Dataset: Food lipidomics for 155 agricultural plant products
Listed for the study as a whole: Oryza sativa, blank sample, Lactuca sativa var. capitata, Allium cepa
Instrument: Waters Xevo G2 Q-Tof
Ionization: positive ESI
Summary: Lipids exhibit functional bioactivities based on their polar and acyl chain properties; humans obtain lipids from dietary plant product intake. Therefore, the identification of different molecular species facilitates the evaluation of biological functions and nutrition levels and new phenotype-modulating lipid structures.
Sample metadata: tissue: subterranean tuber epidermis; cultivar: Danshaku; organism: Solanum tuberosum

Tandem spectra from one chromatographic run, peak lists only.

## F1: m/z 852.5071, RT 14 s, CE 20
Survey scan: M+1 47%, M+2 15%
mz|Rel. Int.
852.5107|100
852.3936|1

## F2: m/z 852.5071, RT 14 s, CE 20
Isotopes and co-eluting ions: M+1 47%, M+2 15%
mz|Rel. Int.
852.5101|100
852.4149|1

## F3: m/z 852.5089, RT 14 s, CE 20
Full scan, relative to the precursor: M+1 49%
mz|Rel. Int.
852.5076|100
852.4125|1

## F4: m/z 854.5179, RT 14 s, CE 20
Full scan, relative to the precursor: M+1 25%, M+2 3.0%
mz|Rel. Int.
854.5164|91
852.5070|100

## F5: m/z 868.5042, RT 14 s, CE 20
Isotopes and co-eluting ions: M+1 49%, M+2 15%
mz|Rel. Int.
868.5043|100

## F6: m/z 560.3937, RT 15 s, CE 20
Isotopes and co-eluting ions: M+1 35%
mz|Rel. Int.
560.3951|100
398.3546|1
310.3630|1
198.1171|1

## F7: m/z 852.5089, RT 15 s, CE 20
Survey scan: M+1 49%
mz|Rel. Int.
852.5087|100
852.4229|1

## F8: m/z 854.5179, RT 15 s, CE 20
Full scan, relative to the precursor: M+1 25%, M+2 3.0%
mz|Rel. Int.
854.5149|82
852.5079|100

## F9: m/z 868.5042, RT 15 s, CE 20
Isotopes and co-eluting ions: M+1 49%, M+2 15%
mz|Rel. Int.
868.6098|1
868.5045|100
868.3650|1

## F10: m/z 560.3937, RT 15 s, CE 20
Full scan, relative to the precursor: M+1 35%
mz|Rel. Int.
560.3932|100
550.8622|2
431.3633|1
399.3611|1
398.3348|1
398.3148|2
358.0290|1
253.2031|1
246.2356|1

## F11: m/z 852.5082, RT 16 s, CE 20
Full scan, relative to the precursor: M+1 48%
mz|Rel. Int.
852.5087|100
852.3701|1

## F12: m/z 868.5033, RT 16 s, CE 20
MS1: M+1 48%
mz|Rel. Int.
868.5046|100
